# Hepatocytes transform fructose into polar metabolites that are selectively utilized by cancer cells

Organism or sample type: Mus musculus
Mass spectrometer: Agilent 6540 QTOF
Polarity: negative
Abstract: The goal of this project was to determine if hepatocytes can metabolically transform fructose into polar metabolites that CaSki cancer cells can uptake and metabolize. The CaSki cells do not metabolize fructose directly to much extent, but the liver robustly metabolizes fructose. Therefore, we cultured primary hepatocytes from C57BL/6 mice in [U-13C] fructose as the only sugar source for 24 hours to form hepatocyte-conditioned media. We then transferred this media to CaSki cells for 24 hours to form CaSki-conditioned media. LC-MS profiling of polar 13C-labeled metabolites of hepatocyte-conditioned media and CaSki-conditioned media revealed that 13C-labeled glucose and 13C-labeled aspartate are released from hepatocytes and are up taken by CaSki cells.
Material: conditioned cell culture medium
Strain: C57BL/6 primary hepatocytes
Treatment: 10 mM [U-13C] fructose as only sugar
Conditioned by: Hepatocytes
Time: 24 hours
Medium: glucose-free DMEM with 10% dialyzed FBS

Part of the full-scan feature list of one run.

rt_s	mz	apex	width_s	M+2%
178	353.063	6.2e2	8	-
179	644.754	7.0e2	14	-
179	649.812	6.1e2	17	-
180	288.900	1.1e3	29	-
180	311.174	7.6e2	31	-
180	178.845	7.5e2	22	-
180	538.785	7.1e2	24	-
180	137.943	6.6e2	22	-
180	340.909	6.5e2	47	-
181	271.120	1.4e3	11	-
181	178.847	7.0e2	12	-
182	145.981	1.4e3	9	-
182	281.251	1.1e3	51	-
182	171.120	1.1e3	10	-
182	432.825	1.1e3	10	-
182	461.903	8.0e2	18	-
182	230.104	7.2e2	10	-
183	562.876	1.9e3	65	-
183	119.036	1.4e3	15	-
183	71.015	9.3e2	15	-
183	196.939	9.3e2	33	-
183	628.779	7.3e2	15	-
183	472.817	6.5e2	31	-
184	151.038	1.4e3	5	-
184	149.047	1.2e3	11	-
184	117.050	1.0e3	22	-
184	206.051	7.8e2	16	-
185	250.034	1.4e3	6	-
185	260.890	8.8e2	7	-
185	116.035	8.6e2	4	-
185	699.615	7.9e2	41	-
185	257.945	5.8e2	5	-
186	72.970	1.5e3	6	-
186	230.993	1.0e3	9	-
186	328.908	1.0e3	19	-
186	117.960	8.1e2	18	-
186	366.850	7.6e2	32	-
186	490.975	7.6e2	18	-
186	272.019	5.8e2	14	-
187	426.842	1.1e3	77	-
187	339.200	5.8e2	8	-
188	337.165	1.8e3	16	-
188	338.913	1.1e3	67	-
188	763.615	5.7e2	21	-
188	246.907	5.6e2	8	-
189	982.002	9.7e2	33	-
189	594.965	9.1e2	8	-
189	157.125	7.8e2	12	-
189	467.914	6.2e2	7	-
190	145.983	1.1e3	20	-
190	155.012	1.1e3	7	-
190	361.948	1.0e3	24	-
190	309.111	6.7e2	12	-
190	401.937	6.4e2	17	-
191	308.113	1.6e3	19	-
191	145.075	1.2e3	7	-
191	377.923	1.0e3	13	-
191	57.058	8.3e2	35	-
191	115.078	7.0e2	40	-
191	107.935	6.1e2	20	-
191	121.997	6.0e2	8	-
192	311.960	1.1e3	12	-
192	219.080	6.5e2	12	-
193	214.835	1.1e3	13	-
194	342.602	1.3e3	27	-
194	428.992	8.8e2	17	-
194	203.869	6.4e2	7	-
195	295.979	1.9e3	11	-
195	474.052	1.5e3	14	-
195	376.127	1.2e3	16	-
195	829.661	9.8e2	20	-
195	121.035	8.6e2	7	-
195	237.127	7.6e2	12	-
195	876.068	6.1e2	11	-
196	709.062	6.5e2	5	-
196	574.009	6.3e2	12	-
197	363.025	1.6e3	17	-
197	228.128	1.0e3	23	-
197	770.097	9.8e2	10	-
197	216.972	9.3e2	14	-
197	339.129	8.7e2	12	-
197	747.019	8.1e2	10	-
197	233.575	7.2e2	9	-
197	144.104	5.6e2	7	-
198	828.659	1.3e3	25	-
198	133.054	1.1e3	15	-
198	243.065	1.1e3	8	-
198	379.008	1.0e3	17	-
198	376.121	9.9e2	8	-
198	838.111	9.2e2	8	-
198	687.081	8.3e2	6	-
198	1156.135	7.9e2	7	-
198	265.950	7.4e2	15	-
198	319.019	7.1e2	10	-
198	133.012	6.8e2	6	-
198	870.050	6.7e2	8	-
199	581.114	1.8e3	8	-
199	363.029	1.4e3	6	-
199	732.144	1.3e3	8	-
199	619.070	1.3e3	12	-
199	754.125	8.6e2	9	-
199	1005.107	8.0e2	6	-
199	921.119	7.9e2	6	-
199	161.953	5.7e2	13	-
200	468.046	1.9e3	11	-
200	686.212	1.7e3	25	-
200	224.030	1.2e3	20	-
200	748.117	1.2e3	7	-
200	854.080	8.9e2	11	-
200	297.041	8.7e2	5	-
200	354.980	8.5e2	8	-
200	280.986	8.4e2	56	-
200	883.162	6.3e2	6	-
200	325.987	5.9e2	15	-
200	1172.110	5.7e2	8	-
201	603.096	1.2e3	10	-
201	490.028	1.1e3	15	-
201	339.122	8.7e2	7	-
201	205.868	8.2e2	14	-
201	130.138	7.9e2	13	-
201	149.005	7.8e2	22	-
201	876.054	7.1e2	7	-
201	905.153	6.8e2	5	-
201	741.007	6.3e2	11	-
201	484.013	6.2e2	9	-
201	282.073	5.7e2	10	-
201	613.063	5.6e2	6	-
202	468.150	1.6e3	18	-
202	191.021	1.3e3	17	-
202	428.838	9.7e2	10	-
203	595.991	1.1e3	8	-
203	428.844	9.2e2	29	-
204	295.982	1.7e3	9	-
204	230.990	1.2e3	44	-
204	287.936	1.0e3	7	-
204	121.031	9.3e2	16	-
205	91.038	1.7e3	9	-
205	72.970	1.5e3	6	-
205	311.956	1.5e3	11	-
205	273.077	1.0e3	6	-
205	196.075	8.6e2	14	-
205	180.989	7.0e2	10	-
205	281.255	6.9e2	9	-
205	707.193	5.7e2	26	-
206	201.117	1.4e3	20	-
206	282.988	6.0e2	8	-
206	484.960	5.8e2	7	-
207	544.970	1.2e3	49	-
207	117.960	8.1e2	11	-
207	157.124	6.8e2	5	-
207	137.943	5.9e2	37	-
208	377.927	8.6e2	15	-
208	185.084	7.4e2	6	-
208	294.907	7.1e2	9	-
209	101.993	1.6e3	11	-
209	490.978	8.7e2	9	-
209	161.955	8.1e2	7	-
210	169.100	1.0e3	31	-
210	294.186	9.6e2	21	-
210	794.962	6.5e2	19	-
211	143.109	8.0e2	38	-
211	694.960	7.1e2	44	-
211	304.871	6.7e2	15	-
211	253.222	6.6e2	29	-
211	238.120	6.5e2	18	-
211	415.999	6.1e2	10	-
212	237.128	1.3e3	11	-
212	286.017	1.0e3	9	-
212	338.908	9.6e2	10	-
212	196.944	8.5e2	6	-
212	146.978	8.2e2	16	-
212	203.871	8.2e2	11	-
212	497.939	7.1e2	9	-
212	206.045	6.6e2	7	-
212	310.034	6.4e2	10	-
212	311.176	6.4e2	18	-
212	132.870	6.3e2	9	-
212	218.104	5.7e2	6	-
213	146.041	1.2e3	13	-
213	391.977	1.0e3	10	-
213	700.614	1.0e3	9	-
213	438.969	9.8e2	37	-
213	762.611	9.4e2	8	-
213	191.024	9.0e2	12	-
213	124.992	7.9e2	13	-
213	894.957	7.7e2	18	-
213	240.996	7.7e2	23	-
213	111.012	6.7e2	8	-
213	71.015	6.7e2	27	-
213	158.997	6.3e2	7	-
213	220.041	6.3e2	14	-
213	497.948	6.0e2	8	-
214	264.031	1.3e3	17	-
214	329.155	1.1e3	6	-
214	260.067	9.4e2	13	-
214	431.971	8.5e2	10	-
214	381.209	7.2e2	26	-
214	537.938	5.6e2	12	-
214	513.917	5.6e2	10	-
215	191.017	1.1e3	17	-
215	944.959	8.7e2	21	-
215	119.039	7.2e2	10	-
215	683.623	6.7e2	18	-
215	388.975	6.2e2	30	-
215	376.004	6.1e2	6	-
215	268.977	5.9e2	21	-
216	367.113	1.6e3	9	-
216	119.035	8.5e2	13	-
216	176.008	8.3e2	11	-
216	134.868	7.1e2	39	-
216	199.171	5.9e2	14	-
217	146.046	1.5e3	8	-
217	98.967	1.3e3	28	-
217	594.972	9.2e2	38	-
217	644.967	9.1e2	44	-
217	194.031	8.6e2	9	-
218	121.030	1.4e3	10	-
218	123.991	7.5e2	10	-
218	176.847	6.6e2	19	-
219	346.875	1.9e3	96	-
219	173.060	1.3e3	25	-
219	197.043	1.2e3	11	-
219	214.836	1.2e3	36	-
219	60.022	9.2e2	10	-
219	239.142	5.9e2	6	-
219	216.833	5.9e2	12	-
219	437.809	5.6e2	4	-
220	187.075	1.9e3	20	-
220	122.002	6.5e2	19	-
220	794.952	6.0e2	7	-
221	238.981	1.7e3	35	-
221	350.872	1.3e3	14	-
221	288.898	7.1e2	18	-
221	222.891	5.9e2	19	-
222	310.883	1.7e3	23	-
222	206.913	8.8e2	14	-
222	196.943	7.9e2	7	-
222	205.871	7.7e2	7	-
222	115.004	7.5e2	19	-
222	170.999	6.9e2	21	-
222	456.837	5.6e2	10	-
223	342.104	8.3e2	9	-
223	237.131	8.1e2	12	-
223	304.878	8.0e2	4	-
224	239.062	7.7e2	5	-
224	132.867	5.9e2	11	-
225	230.988	1.2e3	48	-
225	461.897	6.7e2	28	-
225	203.867	6.5e2	6	-
226	294.909	1.0e3	30	-
226	428.839	8.5e2	20	-
226	472.812	8.5e2	21	-
226	158.991	8.0e2	12	-
227	366.845	1.2e3	6	-
227	150.096	1.2e3	7	-
227	416.845	1.0e3	25	-
227	226.086	9.1e2	8	-
227	644.958	7.4e2	15	-
227	115.077	5.8e2	6	-
228	237.125	9.9e2	8	-
228	488.785	8.3e2	22	-
228	340.904	6.9e2	13	-
228	522.805	6.1e2	15	-
228	382.817	6.0e2	7	-
229	432.818	1.1e3	36	-
229	226.092	9.3e2	8	-
229	172.969	8.7e2	10	-
229	281.119	7.8e2	9	-
229	199.171	6.4e2	16	-
230	350.874	1.3e3	30	-
230	205.867	7.5e2	17	-
230	744.958	7.3e2	30	-
230	111.010	6.5e2	13	-
230	180.844	5.9e2	22	-
231	338.908	1.2e3	7	-
231	89.024	6.5e2	14	-
231	894.956	6.0e2	7	-
231	133.014	5.8e2	8	-
232	426.838	1.2e3	12	-
232	238.982	1.1e3	5	-
232	294.180	8.9e2	12	-
232	149.004	8.3e2	18	-
233	444.974	1.5e3	8	-
233	382.823	8.2e2	7	-
233	339.201	7.7e2	7	-
233	57.059	7.3e2	16	-
233	330.906	6.7e2	14	-
233	171.137	6.4e2	11	-
233	107.935	5.9e2	16	-
233	127.898	5.7e2	10	-
234	161.953	1.1e3	24	-
234	146.979	8.1e2	6	-
234	169.102	7.8e2	18	-
234	456.830	6.0e2	10	-
235	366.850	1.2e3	47	-
235	206.050	7.0e2	10	-
235	554.760	7.0e2	28	-
235	269.252	6.2e2	34	-
235	417.835	5.8e2	7	-
236	426.841	1.3e3	27	-
236	325.189	1.1e3	33	-
237	464.769	6.1e2	7	-
237	290.994	5.7e2	12	-
238	448.794	8.5e2	25	-
238	199.174	6.0e2	6	-
239	227.203	9.9e2	25	-
239	176.845	7.2e2	22	-
239	180.993	6.6e2	19	-
239	461.904	6.2e2	7	-
239	238.114	5.8e2	15	-
240	172.963	1.2e3	17	-
240	146.976	1.0e3	12	-
240	381.207	9.5e2	19	-
240	238.928	8.1e2	13	-
240	317.150	6.8e2	12	-
240	744.967	6.2e2	23	-
241	145.983	1.3e3	28	-
241	325.185	1.2e3	9	-
241	686.215	1.0e3	24	-
241	328.910	7.9e2	15	-
241	307.114	7.6e2	12	-
242	326.859	1.3e3	9	-
242	92.036	1.2e3	11	-
242	206.914	9.8e2	4	-
242	212.838	9.7e2	53	-
242	143.111	7.4e2	34	-
242	132.874	7.3e2	11	-
243	135.948	1.3e3	98	-
243	117.960	1.2e3	33	-
243	994.945	1.1e3	56	-
243	762.609	8.1e2	66	-
243	438.972	7.8e2	29	-
243	196.945	7.5e2	6	-
244	683.617	1.4e3	19	-
244	145.979	1.2e3	19	-
244	981.870	1.1e3	13	-
244	388.972	9.7e2	59	-
244	261.187	9.4e2	9	-
244	129.091	7.7e2	12	-
244	593.953	7.1e2	6	-
244	694.959	6.2e2	16	-
244	136.865	5.8e2	11	-
245	324.984	1.4e3	12	-
245	348.189	1.3e3	9	-
245	280.989	9.4e2	17	-
245	255.081	9.2e2	10	-
245	157.124	8.1e2	19	-
245	231.044	8.0e2	12	-
245	158.994	7.5e2	25	-
245	243.982	6.9e2	10	-
245	118.007	6.1e2	21	-
245	601.872	6.1e2	13	-
245	479.931	5.7e2	14	-
246	155.048	1.9e3	23	-
246	140.982	1.3e3	26	-
246	145.077	9.9e2	18	-
246	339.204	8.7e2	21	-
246	171.138	6.6e2	8	-
246	844.952	6.5e2	54	-
246	133.016	6.3e2	10	-
246	122.006	6.0e2	12	-
247	227.205	1.2e3	124	-
247	381.209	9.7e2	31	-
247	347.189	9.2e2	12	-
247	279.090	8.9e2	9	-
247	338.969	8.0e2	24	-
247	351.199	6.7e2	5	-
248	230.048	1.6e3	17	-
248	140.985	1.2e3	18	-
248	982.000	9.9e2	33	-
248	349.194	9.1e2	12	-
248	944.948	8.7e2	28	-
248	196.941	7.3e2	10	-
248	238.117	7.2e2	7	-
248	107.937	5.9e2	11	-
249	282.102	1.3e3	8	-
249	294.185	1.0e3	15	-
249	644.968	8.1e2	27	-
249	253.222	7.3e2	13	-
250	350.199	1.5e3	15	-
250	311.168	1.1e3	6	-
250	686.209	7.1e2	6	-
250	488.970	7.0e2	20	-
250	167.964	6.7e2	9	-
251	218.102	1.5e3	15	-
251	494.975	1.4e3	65	-
251	345.177	1.1e3	15	-
251	105.938	1.0e3	40	-
251	381.205	8.5e2	9	-
251	186.057	8.4e2	15	-
251	701.614	7.2e2	18	-
251	165.021	6.6e2	9	-
252	494.977	1.1e3	18	-
252	281.252	1.0e3	44	-
252	206.914	8.9e2	4	-
252	191.006	6.3e2	4	-
253	228.942	9.9e2	13	-
253	280.093	8.0e2	14	-
254	448.797	1.0e3	39	-
254	488.783	7.6e2	11	-
